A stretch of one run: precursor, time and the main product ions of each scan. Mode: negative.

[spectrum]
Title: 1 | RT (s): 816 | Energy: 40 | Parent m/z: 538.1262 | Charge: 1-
mass/charge|rel. int.
99.9258|100.0
92.0875|37.5
474.1324|18.0
92.0338|14.0

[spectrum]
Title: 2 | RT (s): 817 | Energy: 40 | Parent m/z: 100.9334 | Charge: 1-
mass/charge|rel. int.
100.9334|100.0
83.9306|1.3

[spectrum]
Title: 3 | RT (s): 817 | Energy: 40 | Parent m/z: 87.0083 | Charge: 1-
mass/charge|rel. int.
87.0084|100.0
61.2463|10.1
80.0751|9.6
77.6069|9.2

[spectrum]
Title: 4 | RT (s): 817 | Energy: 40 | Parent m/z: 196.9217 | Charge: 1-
mass/charge|rel. int.
92.0874|100.0
94.9265|75.0
181.0007|48.2
105.9910|31.0
50.0461|31.0
68.9951|30.6
151.8097|28.5

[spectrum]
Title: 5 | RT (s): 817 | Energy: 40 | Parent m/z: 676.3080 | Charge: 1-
mass/charge|rel. int.
112.9855|100.0
368.1324|17.8
175.8936|17.0
72.9198|16.4
92.0145|16.1

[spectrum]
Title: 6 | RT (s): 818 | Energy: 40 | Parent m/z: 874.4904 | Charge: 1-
mass/charge|rel. int.
116.9285|100.0
651.6653|3.2
545.6930|2.6
252.7361|2.5
337.2899|2.3
216.1464|2.2
65.9101|2.1

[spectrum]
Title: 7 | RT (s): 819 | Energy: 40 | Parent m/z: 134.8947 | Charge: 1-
mass/charge|rel. int.
134.8946|100.0
99.9257|7.1

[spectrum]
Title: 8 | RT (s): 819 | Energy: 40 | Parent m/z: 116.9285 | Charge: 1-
mass/charge|rel. int.
116.9286|100.0
99.9255|35.6
100.9257|1.1

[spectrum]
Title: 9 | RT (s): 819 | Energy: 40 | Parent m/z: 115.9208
mass/charge|rel. int.
99.9257|100.0
97.9311|9.3
115.9206|2.1

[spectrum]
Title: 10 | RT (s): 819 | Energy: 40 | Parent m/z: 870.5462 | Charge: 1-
mass/charge|rel. int.
112.9864|100.0
208.0663|16.0
161.8420|15.6
617.5205|14.7
120.9042|13.6
64.0177|13.5
120.1195|13.4
83.8673|11.7

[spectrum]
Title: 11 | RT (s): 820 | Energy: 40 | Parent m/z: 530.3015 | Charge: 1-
mass/charge|rel. int.
255.2327|100.0
480.3129|38.3
78.9588|18.5
376.7237|11.9
458.1053|10.3
86.0330|9.6

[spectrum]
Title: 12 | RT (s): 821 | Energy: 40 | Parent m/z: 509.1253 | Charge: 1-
mass/charge|rel. int.
99.9255|100.0
177.9041|29.9
479.8548|29.8
114.0172|27.1
177.9403|25.5
418.2121|23.5
50.0125|23.4
51.0693|23.3

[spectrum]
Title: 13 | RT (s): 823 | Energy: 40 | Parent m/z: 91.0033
mass/charge|rel. int.
68.0473|100.0
61.9174|99.8
65.9063|99.2

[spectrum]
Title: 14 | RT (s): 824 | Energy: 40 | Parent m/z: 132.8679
mass/charge|rel. int.
132.8680|100.0
65.0139|1.3
97.9315|1.2
106.0409|1.1
91.0300|0.9
88.1041|0.8

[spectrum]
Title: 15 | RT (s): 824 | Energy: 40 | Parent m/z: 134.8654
mass/charge|rel. int.
134.8657|100.0
99.9258|15.7

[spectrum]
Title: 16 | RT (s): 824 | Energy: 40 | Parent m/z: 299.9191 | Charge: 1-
mass/charge|rel. int.
100.9330|100.0
83.7520|80.7
231.4000|71.5
55.5263|71.3
79.0781|70.6
109.4611|70.0
130.4377|69.7
87.7896|68.7
175.9977|67.6
82.1226|67.5

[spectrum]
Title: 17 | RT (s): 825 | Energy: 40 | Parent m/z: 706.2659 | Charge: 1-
mass/charge|rel. int.
116.9287|100.0
184.9149|2.2
92.0815|2.0

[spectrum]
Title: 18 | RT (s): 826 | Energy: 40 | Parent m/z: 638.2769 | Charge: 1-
mass/charge|rel. int.
116.9286|100.0
99.9257|6.6

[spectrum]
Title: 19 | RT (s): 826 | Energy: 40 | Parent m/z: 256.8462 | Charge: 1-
mass/charge|rel. int.
116.9285|100.0
99.9255|10.0
124.7936|2.6
84.3313|2.3
84.2853|2.3
88.3646|2.3
79.1669|2.2

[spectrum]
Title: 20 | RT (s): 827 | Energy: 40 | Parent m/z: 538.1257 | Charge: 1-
mass/charge|rel. int.
99.9259|100.0
210.4018|28.4
116.2166|25.5
54.6343|21.9
88.5817|21.9
59.8768|20.7
79.7317|20.0

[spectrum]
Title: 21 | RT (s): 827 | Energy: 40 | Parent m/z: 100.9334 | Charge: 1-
mass/charge|rel. int.
100.9334|100.0
83.9304|1.2

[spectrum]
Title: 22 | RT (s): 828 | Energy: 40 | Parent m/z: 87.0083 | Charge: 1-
mass/charge|rel. int.
87.0084|100.0
55.7909|16.0
59.2033|12.5

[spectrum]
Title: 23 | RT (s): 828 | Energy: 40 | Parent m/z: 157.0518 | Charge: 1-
mass/charge|rel. int.
89.0241|100.0
116.9287|61.5
88.1765|56.4
140.5349|53.0
80.3758|52.0
91.0040|47.8

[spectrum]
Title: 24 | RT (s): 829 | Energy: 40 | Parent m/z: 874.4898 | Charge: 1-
mass/charge|rel. int.
116.9286|100.0
99.9260|2.6
625.9596|2.5
396.4090|2.4
350.6773|2.2
168.1075|2.2

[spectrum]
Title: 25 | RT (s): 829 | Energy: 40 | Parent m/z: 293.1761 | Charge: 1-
mass/charge|rel. int.
193.1599|100.0
136.0896|92.0
96.9600|49.3
293.1790|34.4
249.1860|31.7
221.1579|27.0
192.1173|26.6
144.9548|25.9
189.8062|24.5
69.9285|22.3

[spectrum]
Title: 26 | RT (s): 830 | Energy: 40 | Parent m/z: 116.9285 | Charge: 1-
mass/charge|rel. int.
116.9286|100.0
99.9258|37.1
100.9258|1.6

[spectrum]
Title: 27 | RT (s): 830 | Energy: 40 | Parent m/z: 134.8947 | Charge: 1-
mass/charge|rel. int.
134.8947|100.0
99.9257|7.4

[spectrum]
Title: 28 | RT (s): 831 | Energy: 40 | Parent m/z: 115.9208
mass/charge|rel. int.
99.9258|100.0
97.9312|7.3

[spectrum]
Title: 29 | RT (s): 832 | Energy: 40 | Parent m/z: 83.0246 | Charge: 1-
mass/charge|rel. int.
83.0247|100.0
68.0010|1.6
68.0594|0.7

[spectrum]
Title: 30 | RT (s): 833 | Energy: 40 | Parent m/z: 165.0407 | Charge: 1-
mass/charge|rel. int.
149.0097|100.0
74.9902|13.9
165.0406|13.3
93.0011|9.3
91.0218|6.7
96.9692|5.5
78.9587|3.0
136.8915|2.1
116.9286|2.1

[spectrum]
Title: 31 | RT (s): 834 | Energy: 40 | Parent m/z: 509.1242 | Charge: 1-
mass/charge|rel. int.
99.9258|100.0
177.9039|37.3
509.1237|36.5
177.9392|25.7
465.3760|17.1
248.8038|14.5
90.0516|14.4

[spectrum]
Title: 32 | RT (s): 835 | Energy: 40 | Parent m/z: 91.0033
mass/charge|rel. int.
65.0139|100.0
70.9601|86.4
60.6408|84.8
65.6518|82.2

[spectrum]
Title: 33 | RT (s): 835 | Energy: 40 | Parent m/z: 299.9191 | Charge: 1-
mass/charge|rel. int.
153.1914|100.0
59.6023|91.9
237.2306|90.9
114.2830|89.7
86.8643|85.4

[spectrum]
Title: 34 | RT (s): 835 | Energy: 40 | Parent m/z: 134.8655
mass/charge|rel. int.
134.8658|100.0
99.9257|24.9

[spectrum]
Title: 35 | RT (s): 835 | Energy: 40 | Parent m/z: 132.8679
mass/charge|rel. int.
132.8680|100.0
97.9307|1.0
65.0139|0.9
67.0298|0.9

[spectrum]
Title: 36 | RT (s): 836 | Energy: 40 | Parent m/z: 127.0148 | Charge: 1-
mass/charge|rel. int.
87.0481|100.0

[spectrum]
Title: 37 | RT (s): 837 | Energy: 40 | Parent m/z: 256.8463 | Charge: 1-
mass/charge|rel. int.
116.9286|100.0
99.9258|8.2

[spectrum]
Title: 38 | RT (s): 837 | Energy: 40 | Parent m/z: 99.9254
mass/charge|rel. int.
99.9258|100.0
97.9313|6.9
64.9030|0.7

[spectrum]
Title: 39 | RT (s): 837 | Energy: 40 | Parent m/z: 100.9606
mass/charge|rel. int.
100.9608|100.0
83.9304|6.9

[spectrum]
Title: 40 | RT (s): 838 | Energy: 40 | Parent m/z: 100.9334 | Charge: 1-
mass/charge|rel. int.
100.9334|100.0
83.9303|1.4

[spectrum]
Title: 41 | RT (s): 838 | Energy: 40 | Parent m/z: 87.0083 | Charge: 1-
mass/charge|rel. int.
87.0084|100.0
57.5242|12.6
81.4812|11.7
50.6860|11.3
77.6270|10.9

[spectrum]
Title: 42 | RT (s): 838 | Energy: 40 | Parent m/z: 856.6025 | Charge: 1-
mass/charge|rel. int.
78.9586|100.0
305.2491|78.5
92.0882|47.7
283.2650|28.8
339.2544|24.9
239.1905|17.5
344.8832|17.3

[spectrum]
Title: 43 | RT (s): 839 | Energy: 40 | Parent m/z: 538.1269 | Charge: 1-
mass/charge|rel. int.
99.9258|100.0
200.5668|29.1
118.9240|24.8
193.3255|24.7
280.5673|23.7
109.6089|23.6
128.5845|21.1

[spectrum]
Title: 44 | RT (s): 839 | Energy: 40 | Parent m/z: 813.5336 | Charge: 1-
mass/charge|rel. int.
112.9861|100.0
692.8041|48.2
240.7715|46.2
279.7068|44.6
590.7120|43.4
365.6595|41.1

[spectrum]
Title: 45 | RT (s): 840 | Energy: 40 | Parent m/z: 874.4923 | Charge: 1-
mass/charge|rel. int.
116.9287|100.0
99.9255|4.5
560.9243|2.3
788.4866|2.2
172.9699|2.1

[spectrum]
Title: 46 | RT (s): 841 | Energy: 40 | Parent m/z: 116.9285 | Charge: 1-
mass/charge|rel. int.
116.9286|100.0
99.9258|38.8
100.9261|1.2

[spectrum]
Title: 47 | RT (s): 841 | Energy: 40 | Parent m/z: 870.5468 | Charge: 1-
mass/charge|rel. int.
112.9861|100.0
745.6315|15.1
731.7675|14.6
137.1760|13.5
123.1046|13.5
74.9400|13.3
618.8465|12.9
373.7086|12.4

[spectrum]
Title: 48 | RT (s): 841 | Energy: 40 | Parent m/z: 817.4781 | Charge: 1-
mass/charge|rel. int.
116.9287|100.0
710.8776|3.5
363.1788|3.1
95.0676|2.9
96.9586|2.7

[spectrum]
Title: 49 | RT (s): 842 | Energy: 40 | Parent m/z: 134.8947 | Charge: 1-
mass/charge|rel. int.
134.8946|100.0
99.9257|6.9

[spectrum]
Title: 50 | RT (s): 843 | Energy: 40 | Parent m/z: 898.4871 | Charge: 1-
mass/charge|rel. int.
116.9286|100.0
112.9861|7.9
99.9259|5.7
699.5731|5.2
571.5220|5.0
522.3299|5.0
689.6597|4.9
588.9053|4.6
86.0540|4.5
349.9845|4.3

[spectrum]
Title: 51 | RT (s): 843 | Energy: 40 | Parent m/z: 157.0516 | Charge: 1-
mass/charge|rel. int.
89.0241|100.0
114.9339|94.7
130.0411|80.5
99.0825|66.3
53.0420|58.5
111.8628|57.2

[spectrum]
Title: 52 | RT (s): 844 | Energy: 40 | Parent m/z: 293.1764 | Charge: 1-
mass/charge|rel. int.
96.9599|100.0
293.1789|93.2
193.1594|68.5
136.0891|36.0
192.1160|28.3
221.1535|22.7
73.0372|20.2
207.9343|17.2
220.1497|17.2

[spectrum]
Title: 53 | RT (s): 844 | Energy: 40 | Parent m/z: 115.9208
mass/charge|rel. int.
99.9258|100.0
97.9311|7.7

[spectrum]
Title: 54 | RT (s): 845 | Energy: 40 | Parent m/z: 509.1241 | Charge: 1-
mass/charge|rel. int.
99.9258|100.0
509.1241|67.9
194.9055|26.1
177.9038|25.3
177.9374|24.9
330.7389|20.7
436.1755|20.3
349.2921|20.3
442.1657|19.8
469.5215|19.8

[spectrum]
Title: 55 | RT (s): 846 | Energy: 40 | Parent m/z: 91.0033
mass/charge|rel. int.
65.0139|100.0
52.7815|26.0
60.2885|22.9
52.3066|22.2
52.4706|20.5

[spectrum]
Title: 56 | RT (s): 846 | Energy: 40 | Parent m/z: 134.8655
mass/charge|rel. int.
134.8657|100.0
99.9257|25.4

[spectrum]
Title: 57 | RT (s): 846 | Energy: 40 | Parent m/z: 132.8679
mass/charge|rel. int.
132.8680|100.0
65.0141|1.7
97.9315|1.3
72.0359|0.9

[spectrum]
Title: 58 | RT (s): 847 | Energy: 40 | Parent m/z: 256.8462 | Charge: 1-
mass/charge|rel. int.
116.9285|100.0
99.9257|9.9

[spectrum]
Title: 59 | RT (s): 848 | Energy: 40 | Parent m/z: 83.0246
mass/charge|rel. int.
83.0247|100.0
66.9585|3.6
68.0009|1.1
71.0510|1.0

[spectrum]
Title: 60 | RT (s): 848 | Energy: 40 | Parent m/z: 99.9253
mass/charge|rel. int.
99.9258|100.0
97.9312|6.8
85.8678|0.6

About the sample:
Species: Canis lupus familiaris
Mass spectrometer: Thermo Q Exactive Orbitrap
Preparation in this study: Serum (100 µL) precipitated with 8:1:1 acetonitrile:methanol:acetone, dried, reconstituted in 0.1% formic acid; reversed-phase C18-PFP UHPLC, Q Exactive Orbitrap, positive and negative ESI separate injections.
Material: serum
Sample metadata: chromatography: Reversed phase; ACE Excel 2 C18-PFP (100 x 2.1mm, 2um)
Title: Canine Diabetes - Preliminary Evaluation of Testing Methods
